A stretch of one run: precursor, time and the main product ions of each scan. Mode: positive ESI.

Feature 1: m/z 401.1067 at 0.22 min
112.8947,9 | 127.0314,100 | 128.0361,14 |
130.0338,5 | 148.0043,19 | 159.0059,6 |
168.0775,39 | 169.9832,7 | 170.0923,9 |
184.9375,17 | 185.9596,23 | 187.9520,8 |
200.0456,8 | 200.9099,15 | 201.0572,10 |
201.9320,41 | 202.0666,20 | 222.0295,24 |
244.0120,13 | 244.9403,6 | 255.8913,7 |
259.9853,9 | 401.1059,25

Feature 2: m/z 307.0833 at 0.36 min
84.0447,14 | 116.0155,5 | 130.0512,19 |
131.0454,8 | 136.0731,8 | 142.0329,5 |
144.0113,6 | 153.0658,5 | 160.0091,4 |
162.0240,10 | 165.0562,4 | 174.0206,100 |
175.0241,8 | 176.0204,7 | 177.0350,11 |
179.0475,12 | 185.0392,9 | 231.0442,17 |
243.0433,7 | 305.1358,5

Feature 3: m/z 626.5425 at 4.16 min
478.9942,5 | 541.0093,11 | 623.0323,100 |
624.0336,32

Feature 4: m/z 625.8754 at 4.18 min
540.0048,7 | 541.0074,7 | 622.0282,36 |
623.0315,100 | 624.0323,18

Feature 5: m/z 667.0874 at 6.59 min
283.0199,7 | 485.2069,9 | 505.2297,4 |
540.0157,5 | 622.0275,100 | 623.0373,20

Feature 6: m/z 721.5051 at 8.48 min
184.0742,19 | 282.2791,25 | 283.2816,5 |
339.2968,10 | 340.2913,7 | 721.5069,100

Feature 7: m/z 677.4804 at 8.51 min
184.0745,6 | 677.4816,100

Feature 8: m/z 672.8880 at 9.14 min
126.0531,12 | 138.0557,6 | 144.0668,4 |
184.0743,100 | 185.0783,6 | 186.0759,16 |
204.0856,16 | 252.2734,7 | 264.2680,27 |
265.2695,6 | 274.0943,9 | 275.0921,5 |
282.2752,6 | 490.4644,5

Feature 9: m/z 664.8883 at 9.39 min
121.0269,6 | 126.0543,10 | 138.0552,8 |
144.0672,13 | 184.0337,6 | 184.0731,100 |
185.0782,11 | 186.0739,19 | 197.0476,5 |
204.0876,16 | 264.2695,61 | 265.2746,11 |
274.0927,15 | 282.2805,8 | 492.4774,10 |
493.4825,5 | 622.0256,14

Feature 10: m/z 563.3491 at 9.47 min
121.0287,8 | 134.0609,5 | 167.0347,13 |
179.0324,6 | 184.0594,4 | 196.0568,5 |
197.0430,11 | 232.0833,7 | 252.2662,6 |
264.2082,4 | 264.2686,100 | 265.2731,24 |
274.0918,20 | 282.2818,12 | 293.1067,4 |
492.4797,17 | 493.4795,7

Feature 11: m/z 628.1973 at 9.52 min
73.0491,7 | 91.0571,5 | 149.0443,7 |
167.0545,8 | 223.0639,58 | 224.0632,14 |
225.0424,21 | 226.0432,5 | 227.0348,5 |
281.0509,10 | 285.0089,40 | 286.0099,7 |
287.0085,7 | 297.0823,9 | 299.0621,60 |
300.0632,9 | 301.0618,7 | 355.0185,6 |
355.0707,100 | 356.0721,35 | 357.0671,17 |
359.0275,22 | 360.0304,8 | 371.1011,26 |
372.0920,6 | 373.0821,5 | 429.0877,12 |
625.0378,9

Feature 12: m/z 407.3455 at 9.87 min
124.9984,12 | 184.0729,100 | 185.0779,8 |
264.2677,64 | 265.2729,11

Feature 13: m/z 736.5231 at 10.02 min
184.0731,100 | 185.0768,5 | 595.4724,32 |
596.4765,13 | 736.5268,7

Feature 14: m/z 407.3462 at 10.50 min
124.9986,13 | 184.0730,100 | 185.0769,7 |
195.1011,5 | 264.2674,50 | 265.2715,6

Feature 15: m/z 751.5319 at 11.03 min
184.0737,33 | 185.0765,2 | 361.2719,2 |
607.5090,3 | 608.5024,2 | 611.5061,5 |
612.5062,2 | 751.5276,100

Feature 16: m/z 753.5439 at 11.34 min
184.0735,10 | 327.2919,1 | 611.5055,3 |
612.5029,2 | 713.4446,2 | 753.5449,100

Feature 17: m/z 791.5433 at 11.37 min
146.9824,4 | 184.0732,9 | 265.2509,5 |
339.2886,5 | 354.2787,6 | 646.4900,5 |
647.4935,5 | 649.5204,100 | 650.5212,46 |
651.5266,11 | 745.4648,5 | 788.5161,8

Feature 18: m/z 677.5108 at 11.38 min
184.0726,5 | 675.5276,3 | 677.5094,100

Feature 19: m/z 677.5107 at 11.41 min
184.0752,1 | 675.5331,1 | 677.5117,100

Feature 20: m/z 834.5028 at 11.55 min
167.9796,4 | 184.0728,9 | 185.0774,2 |
185.9915,4 | 327.2313,2 | 373.2130,4 |
487.2250,3 | 488.2316,2 | 506.2604,3 |
530.2697,2 | 552.2505,3 | 664.5027,2 |
766.4719,6 | 767.4743,3 | 776.5933,3 |
777.5935,2 | 832.5450,3 | 834.5045,100

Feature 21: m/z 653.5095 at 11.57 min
653.3704,2 | 653.5117,100

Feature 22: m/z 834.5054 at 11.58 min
167.9783,3 | 184.0720,10 | 185.9882,4 |
327.2165,2 | 328.2304,2 | 373.2131,6 |
487.2134,3 | 506.2629,3 | 552.2402,4 |
652.6115,3 | 663.5012,6 | 766.4762,6 |
767.4818,3 | 776.5959,2 | 831.6123,2 |
834.5004,100

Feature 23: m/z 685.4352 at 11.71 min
682.5209,1 | 685.4359,100

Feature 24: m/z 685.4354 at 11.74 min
682.5364,1 | 685.4352,100

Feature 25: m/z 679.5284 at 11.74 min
439.2060,1 | 495.2647,5 | 496.2691,2 |
497.2686,1 | 551.3307,7 | 552.3309,2 |
553.3345,1 | 607.3904,6 | 608.3974,3 |
609.4126,1 | 663.4514,6 | 664.4529,2 |
665.4468,1 | 679.5272,100

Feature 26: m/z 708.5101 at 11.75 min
439.2056,7 | 495.2663,62 | 496.2713,15 |
551.3294,77 | 552.3326,29 | 553.3338,8 |
607.3907,100 | 608.3962,40 | 609.3978,7 |
639.4945,9 | 640.5015,5 | 663.4533,81 |
664.4581,53 | 665.4625,13 | 705.5446,5 |
708.5099,4

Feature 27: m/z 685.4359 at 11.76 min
682.5335,1 | 685.4360,100

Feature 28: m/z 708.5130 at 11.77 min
439.2010,12 | 495.2670,60 | 496.2695,15 |
551.3275,88 | 552.3331,33 | 553.3327,9 |
607.3929,100 | 608.3935,41 | 609.3965,8 |
663.4538,89 | 664.4554,42 | 665.4630,8 |
705.5399,9 | 706.5452,8 | 708.5059,6

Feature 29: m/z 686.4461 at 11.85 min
685.4354,78 | 685.5413,10 | 686.1166,52 |
686.4468,100 | 686.7880,57

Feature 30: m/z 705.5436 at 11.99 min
705.4786,20 | 705.5432,100 | 705.8004,20

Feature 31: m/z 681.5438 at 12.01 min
615.4962,8 | 681.5449,100

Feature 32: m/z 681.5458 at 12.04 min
615.4965,8 | 681.5438,100

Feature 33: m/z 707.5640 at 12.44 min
705.4622,8 | 705.8098,9 | 707.5602,100

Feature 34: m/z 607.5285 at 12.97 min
605.4318,5 | 607.5266,100

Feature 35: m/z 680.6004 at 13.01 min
184.0779,3 | 680.5953,100

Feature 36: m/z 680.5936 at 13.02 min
184.0735,4 | 680.5967,100

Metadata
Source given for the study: food metagenome
Instrument: maXis
Method: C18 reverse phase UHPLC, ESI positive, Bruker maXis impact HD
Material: Mackerel_raw
Dataset: GFOP - Food - Beverage - Data set 1
Accession: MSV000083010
